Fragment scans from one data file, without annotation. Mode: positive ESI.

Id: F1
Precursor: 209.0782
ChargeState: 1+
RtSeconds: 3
peakList:
  61.0115: 46
  62.0193: 34
  90.9484: 33
  105.9175: 42
  150.9513: 62
  151.9591: 54
  162.9512: 33
  180.9618: 100
  183.9490: 28
  209.0790: 53

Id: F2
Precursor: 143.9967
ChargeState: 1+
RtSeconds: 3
peakList:
  61.0115: 11
  62.0193: 90
  62.0609: 16
  79.0219: 100
  108.0169: 68
  114.9866: 19
  115.9816: 30
  122.9940: 17
  123.9918: 69
  134.9199: 24

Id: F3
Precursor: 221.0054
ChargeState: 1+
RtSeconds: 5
peakList:
  79.0219: 3
  159.0068: 3
  161.0024: 78
  179.0129: 2
  205.9824: 18
  221.0058: 100

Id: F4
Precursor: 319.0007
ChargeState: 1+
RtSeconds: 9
peakList:
  84.9604: 50
  89.1107: 33
  100.1265: 32
  122.9767: 34
  180.9850: 37
  200.9193: 100
  258.9233: 62
  291.1135: 99
  302.9378: 40
  314.1154: 35

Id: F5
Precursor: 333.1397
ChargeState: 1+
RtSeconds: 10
peakList:
  67.9974: 5
  124.0209: 5
  134.8829: 5
  140.1259: 6
  203.1046: 6
  206.8604: 6
  255.1268: 31
  273.1376: 100
  291.1480: 69
  333.1414: 18

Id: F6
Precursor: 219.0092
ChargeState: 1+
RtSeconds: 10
peakList:
  61.0115: 8
  144.9976: 4
  159.0070: 100
  159.0133: 14
  200.9997: 11
  219.0101: 50

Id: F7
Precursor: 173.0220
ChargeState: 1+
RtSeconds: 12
peakList:
  61.0115: 16
  80.9458: 3
  84.9603: 2
  116.9665: 14
  130.9820: 22
  144.9976: 14
  156.9976: 8
  159.0067: 83
  159.0133: 100
  173.0225: 26

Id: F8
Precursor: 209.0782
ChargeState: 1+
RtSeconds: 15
peakList:
  61.0116: 15
  62.0194: 10
  84.9605: 17
  90.9484: 13
  109.1020: 11
  149.0129: 11
  150.9513: 21
  151.9594: 11
  180.9624: 26
  209.0788: 100

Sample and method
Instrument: Q Exactive
Preparation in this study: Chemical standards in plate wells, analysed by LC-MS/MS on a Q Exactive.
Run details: method: Q Exactive, re-run after instrument repair; run type: standard; material: chemical standards (plate 2)
Dataset: MSMS-Chooser - GNPS00002 CORRECT
